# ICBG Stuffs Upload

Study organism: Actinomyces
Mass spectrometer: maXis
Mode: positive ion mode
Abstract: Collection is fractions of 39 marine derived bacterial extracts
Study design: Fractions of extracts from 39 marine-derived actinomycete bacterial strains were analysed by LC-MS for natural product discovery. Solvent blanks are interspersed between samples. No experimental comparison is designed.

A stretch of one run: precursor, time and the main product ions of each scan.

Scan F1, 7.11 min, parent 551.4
551.4 100
379.2 25
466.3 25
155.1 24
202.1 23
340.3 23
233.1 21
244.1 21
519.3 21
533.3 21
121.1 20
191.1 20
371.2 20
186.1 19
251.1 19
548.3 19
365.5 19
303.2 18

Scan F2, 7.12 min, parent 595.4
595.4 100
509.3 26
243.1 16
331.2 15
510.3 12
103.7 10
216.1 10
244.1 10
344.9 10
184.1 9
567.4 9
595.3 9
185.1 9
307.1 9
163.1 9
475.3 9
215.1 8
591.7 8

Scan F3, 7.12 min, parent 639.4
639.4 100
535.9 37
599.1 34
540.4 33
214.1 31
221.1 31
413.2 31
333.2 29
175.0 28
364.6 28
372.0 27
491.3 27
290.3 27
392.9 27
309.2 26
354.3 25
306.9 24
307.2 24

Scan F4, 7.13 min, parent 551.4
551.4 100
217.1 18
312.9 16
301.2 15
178.1 15
183.1 15
383.1 14
202.5 14
240.9 14
549.1 13
331.3 13
307.3 12
337.1 12
520.7 12
85.3 12
156.1 12
177.6 12
186.1 12

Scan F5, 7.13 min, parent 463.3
463.3 100
461.3 26
305.2 25
145.0 24
301.1 22
305.2 22
97.1 21
285.2 20
375.3 20
385.1 20
282.1 20
299.2 20
159.0 19
438.2 19
324.0 18
377.0 18
137.1 18
281.0 16

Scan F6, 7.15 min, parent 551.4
551.4 100
465.2 26
466.2 21
199.1 14
79.4 10
218.1 9
132.1 9
426.2 9
104.1 9
243.0 9
480.3 8
127.0 8
161.1 8
156.1 8
271.1 8
435.0 8
548.2 8
298.3 7

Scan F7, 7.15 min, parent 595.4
595.4 100
560.6 24
535.1 23
184.1 23
330.9 22
541.4 21
510.3 20
147.8 19
103.9 19
262.1 18
331.2 18
497.2 17
593.3 17
184.1 17
293.1 17
502.8 17
340.8 16
469.3 16

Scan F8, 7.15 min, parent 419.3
419.3 100
46.2 30
222.9 27
419.3 24
256.9 23
119.1 22
222.9 22
156.1 21
221.1 21
294.1 21
303.2 20
323.2 20
232.1 19
172.1 18
177.8 17
317.1 17
281.6 17
293.1 17

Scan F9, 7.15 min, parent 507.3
507.3 100
155.1 25
507.4 21
135.4 19
253.1 19
63.6 16
421.2 16
431.3 16
334.8 15
371.1 15
103.0 15
287.1 15
459.1 14
474.8 14
249.1 13
346.8 13
141.1 13
371.2 13

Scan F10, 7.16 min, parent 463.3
463.3 100
235.2 24
259.0 24
344.5 23
463.1 20
193.1 20
132.1 18
204.9 18
461.3 18
162.9 17
217.1 17
247.1 17
155.1 16
191.1 16
201.1 16
111.0 15
372.8 15
392.2 15

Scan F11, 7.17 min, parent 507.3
507.3 100
155.1 20
507.4 18
287.1 18
422.2 17
421.2 15
381.2 14
124.1 14
170.9 13
144.8 13
342.9 13
171.1 12
371.1 12
242.9 11
230.7 11
171.1 10
448.3 10
301.0 10

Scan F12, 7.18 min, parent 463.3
463.3 100
209.1 14
377.2 14
329.2 13
178.4 12
337.2 12
111.1 10
118.5 9
249.1 9
106.2 9
231.1 8
142.1 8
419.1 8
371.2 8
308.1 7
127.0 7
156.1 7
201.1 7

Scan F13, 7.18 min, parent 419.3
419.3 100
293.1 24
116.4 18
419.1 18
235.1 18
122.0 17
327.2 16
292.2 16
415.2 16
262.9 15
294.1 15
405.0 15
232.9 15
285.9 15
190.9 13
294.8 13
333.2 13
244.9 13

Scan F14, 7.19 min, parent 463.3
463.3 100
337.2 12
111.0 9
127.0 9
216.1 9
377.2 7
167.6 7
365.2 6
429.3 6
125.1 6
378.2 6
277.2 6
162.3 5
442.8 5
259.2 5
452.6 5
130.0 5
217.1 5

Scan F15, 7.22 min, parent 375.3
375.2 100
179.0 17
359.3 16
288.2 14
147.1 14
262.9 13
267.9 13
105.5 12
140.0 12
146.3 12
47.3 12
91.1 12
214.9 12
162.2 11
331.6 11
249.1 11
375.2 11
231.0 10

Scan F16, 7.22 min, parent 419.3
419.3 100
293.1 11
166.0 8
263.1 6
419.4 6
335.2 6
108.1 6
334.2 5
241.8 5
200.1 5
222.9 5
292.1 5
419.4 5
333.2 5
129.0 4
230.9 4
349.1 4
371.3 4

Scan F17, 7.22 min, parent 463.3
463.3 100
405.3 18
355.6 17
140.1 16
199.1 16
377.2 16
91.0 16
300.6 15
343.3 15
213.1 14
121.0 14
231.0 13
313.1 13
463.2 13
101.7 12
274.2 12
298.9 12
151.2 12

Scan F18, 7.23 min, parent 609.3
609.3 100
416.2 15
525.4 14
226.9 12
366.2 12
114.1 12
298.1 12
587.7 12
272.5 12
332.2 12
342.2 12
184.1 12
606.9 12
252.4 11
365.2 11
131.7 10
124.1 10
468.4 10

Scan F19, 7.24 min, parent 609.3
609.3 100
594.3 27
609.4 26
226.9 25
571.8 24
286.8 23
466.8 23
375.2 22
207.2 21
315.2 21
153.1 21
279.2 20
213.1 20
292.9 20
305.1 20
539.4 19
191.1 18
221.1 18

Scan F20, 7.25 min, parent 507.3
507.3 100
505.3 48
394.0 42
279.2 37
405.2 35
421.2 33
64.8 33
107.1 33
310.9 30
317.2 30
157.1 29
314.8 29
432.9 29
507.4 29
342.9 28
404.8 28
199.1 27
377.3 27

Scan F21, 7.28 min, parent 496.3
496.3 100
107.0 55
316.2 42
292.9 40
116.4 36
212.1 36
358.2 35
92.3 34
496.0 33
185.1 31
424.2 31
496.3 31
159.0 30
227.0 30
304.9 30
322.8 30
322.9 30
496.2 28

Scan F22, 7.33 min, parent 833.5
283.0 100
284.0 49
288.9 43
371.2 39
573.5 38
792.5 33
551.5 32
833.5 32
368.2 31
192.1 30
415.1 30
266.0 28
430.2 27
109.1 27
674.0 26
749.4 26
360.9 25
235.2 25

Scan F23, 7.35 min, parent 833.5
283.0 100
551.5 47
288.9 41
226.9 39
521.4 25
543.1 25
353.2 24
179.1 23
157.3 21
542.8 21
199.2 20
301.0 18
552.5 18
485.4 18
537.3 18
267.6 17
415.0 17
415.3 17

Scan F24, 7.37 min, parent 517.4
517.4 100
229.0 28
212.0 20
139.1 19
438.8 19
253.2 18
265.1 17
361.3 17
461.3 17
517.4 16
185.8 15
433.3 15
495.2 15
517.2 14
314.9 13
347.3 13
232.8 12
491.2 12

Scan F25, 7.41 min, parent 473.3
473.3 100
387.3 29
167.0 24
135.0 20
193.1 20
405.2 19
158.1 18
227.0 18
415.4 18
223.2 17
397.0 17
432.8 17
415.3 16
280.9 15
361.3 15
137.0 14
321.0 14
470.2 10

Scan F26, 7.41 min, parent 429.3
429.3 100
226.9 29
159.0 23
99.0 20
137.1 19
316.0 19
369.1 18
331.2 14
319.2 13
293.1 8
311.3 8
265.1 6

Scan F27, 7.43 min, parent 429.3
429.3 100
227.0 65
123.1 27
359.1 26
429.4 26
330.3 23
253.1 22
174.7 22
369.2 22
159.0 20
316.0 17
425.2 16
200.9 16
411.2 16
262.9 15
359.2 15
300.9 14
421.4 9

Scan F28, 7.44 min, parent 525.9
525.8 100
338.1 35
275.2 35
389.9 35
228.1 34
184.9 33
125.0 31
371.2 31
485.4 28
525.9 27
200.9 26
299.1 26
304.1 26
225.1 24
501.8 24
422.9 23
194.9 22
325.2 22

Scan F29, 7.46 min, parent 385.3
385.3 100
383.2 37
149.1 35
385.2 33
193.2 32
87.0 30
364.2 30
314.1 28
215.1 24
192.1 24
235.0 20
381.4 15

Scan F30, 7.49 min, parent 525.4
525.3 100
115.3 41
495.8 34
382.0 32
495.1 31
139.9 29
252.9 27
517.3 27
525.3 26
158.8 26
249.1 25
453.8 25
226.1 23
460.3 22
523.3 22
525.7 22
349.3 22
257.1 21
